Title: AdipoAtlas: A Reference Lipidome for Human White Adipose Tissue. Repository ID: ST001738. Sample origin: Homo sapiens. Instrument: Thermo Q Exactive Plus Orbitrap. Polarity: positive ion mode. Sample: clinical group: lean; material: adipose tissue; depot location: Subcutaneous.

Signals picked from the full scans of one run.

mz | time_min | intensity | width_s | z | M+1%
214.096 | 31.47 | 1.7e6 | 3 | - | -
214.085 | 31.48 | 2.2e6 | 9 | - | -
146.980 | 31.48 | 6.1e6 | 31 | - | -
177.055 | 31.48 | 2.0e6 | 3 | - | -
158.027 | 31.49 | 2.4e7 | 3 | - | -
141.000 | 31.50 | 7.9e6 | 11 | - | -
177.055 | 31.52 | 2.1e6 | 5 | - | -
164.013 | 31.52 | 1.9e6 | 20 | - | -
199.189 | 31.52 | 1.8e6 | 3 | - | -
214.084 | 31.56 | 2.6e6 | 6 | - | -
159.030 | 31.58 | 1.8e6 | 12 | - | -
141.000 | 31.60 | 7.6e6 | 9 | - | -
144.982 | 31.61 | 1.3e7 | 11 | - | -
159.011 | 31.62 | 2.6e6 | 178 | - | -
214.085 | 31.63 | 2.3e6 | 6 | - | -
198.185 | 31.66 | 1.5e7 | 51 | - | -
212.074 | 31.66 | 2.2e6 | 18 | - | -
158.027 | 31.67 | 2.6e7 | 8 | - | -
199.189 | 31.70 | 2.0e6 | 3 | 1 | 6
144.982 | 31.71 | 1.2e7 | 5 | - | -
149.023 | 31.71 | 3.3e6 | 5 | - | -
214.084 | 31.73 | 2.4e6 | 20 | - | -
164.013 | 31.73 | 1.7e6 | 11 | - | -
103.956 | 31.74 | 3.2e6 | 5 | - | -
177.055 | 31.76 | 2.2e6 | 17 | - | -
158.027 | 31.79 | 2.5e7 | 5 | - | -
141.000 | 31.82 | 8.1e6 | 15 | - | -
103.956 | 31.82 | 3.4e6 | 8 | - | -
146.980 | 31.83 | 5.9e6 | 17 | - | -
159.030 | 31.83 | 1.7e6 | 6 | - | -
149.023 | 31.84 | 3.4e6 | 10 | - | -
158.027 | 31.91 | 2.6e7 | 7 | - | -
216.085 | 31.91 | 1.4e7 | 18 | - | -
177.055 | 31.91 | 2.1e6 | 6 | - | -
198.185 | 31.92 | 1.5e7 | 29 | - | -
103.956 | 31.92 | 3.6e6 | 4 | - | -
144.982 | 31.94 | 1.3e7 | 15 | - | -
149.023 | 31.94 | 3.3e6 | 5 | - | -
214.095 | 31.94 | 2.5e6 | 95 | 1 | 7
159.011 | 31.95 | 2.4e6 | 34 | - | -
177.055 | 31.98 | 2.1e6 | 4 | - | -
141.000 | 31.99 | 7.5e6 | 2 | - | -
149.023 | 31.99 | 3.3e6 | 8 | - | -
159.030 | 31.99 | 1.9e6 | 19 | - | -
214.085 | 32.00 | 2.3e6 | 10 | - | -
158.027 | 32.02 | 2.6e7 | 4 | - | -
216.085 | 32.02 | 1.5e7 | 51 | - | -
144.982 | 32.02 | 1.3e7 | 9 | - | -
141.000 | 32.02 | 7.9e6 | 7 | - | -
226.952 | 32.02 | 5.1e6 | 21 | - | -
103.956 | 32.03 | 3.4e6 | 9 | - | -
158.027 | 32.05 | 2.7e7 | 11 | - | -
105.954 | 32.05 | 1.7e6 | 17 | - | -
212.074 | 32.07 | 2.3e6 | 40 | - | -
100.076 | 32.10 | 4.3e6 | 24 | - | -
214.085 | 32.10 | 2.6e6 | 10 | - | -
144.982 | 32.13 | 1.3e7 | 9 | - | -
105.954 | 32.13 | 1.6e6 | 5 | - | -
146.980 | 32.14 | 6.2e6 | 19 | - | -
141.000 | 32.15 | 7.2e6 | 3 | - | -
103.956 | 32.15 | 3.4e6 | 5 | - | -
214.084 | 32.15 | 2.4e6 | 6 | - | -
103.956 | 32.17 | 3.0e6 | 2 | - | -
141.000 | 32.19 | 7.4e6 | 2 | - | -
214.085 | 32.21 | 2.2e6 | 8 | - | -
141.000 | 32.23 | 7.8e6 | 4 | - | -
159.030 | 32.23 | 1.9e6 | 10 | - | -
103.956 | 32.24 | 3.4e6 | 4 | - | -
158.027 | 32.26 | 2.6e7 | 3 | - | -
118.087 | 32.28 | 1.9e6 | 58 | - | -
177.055 | 32.29 | 2.2e6 | 7 | - | -
141.000 | 32.30 | 8.0e6 | 4 | - | -
149.023 | 32.30 | 3.2e6 | 5 | - | -
199.189 | 32.30 | 1.9e6 | 6 | - | -
177.055 | 32.31 | 2.0e6 | 4 | - | -
158.027 | 32.32 | 2.5e7 | 2 | - | -
149.023 | 32.32 | 3.3e6 | 3 | - | -
199.189 | 32.33 | 2.0e6 | 3 | - | -
214.084 | 32.35 | 2.3e6 | 11 | - | -
158.027 | 32.36 | 2.5e7 | 6 | - | -
144.982 | 32.36 | 1.3e7 | 16 | - | -
149.023 | 32.38 | 3.5e6 | 5 | - | -
177.055 | 32.38 | 2.2e6 | 4 | - | -
159.030 | 32.38 | 1.7e6 | 5 | - | -
141.000 | 32.44 | 7.7e6 | 8 | - | -
226.952 | 32.44 | 4.8e6 | 19 | - | -
103.956 | 32.44 | 3.3e6 | 3 | - | -
149.024 | 32.45 | 3.2e6 | 4 | - | -
214.095 | 32.53 | 2.6e6 | 47 | - | -
158.027 | 32.54 | 2.5e7 | 5 | 1 | 7
199.189 | 32.54 | 2.0e6 | 20 | 1 | 9
149.023 | 32.57 | 3.1e6 | 2 | - | -
164.013 | 32.57 | 1.9e6 | 82 | - | -
103.956 | 32.59 | 3.4e6 | 11 | - | -
149.023 | 32.60 | 3.7e6 | 19 | - | -
158.027 | 32.63 | 2.5e7 | 4 | - | -
177.055 | 32.63 | 2.2e6 | 43 | - | -
141.000 | 32.66 | 8.1e6 | 23 | - | -
214.084 | 32.66 | 2.4e6 | 12 | - | -
226.952 | 32.71 | 4.6e6 | 24 | - | -
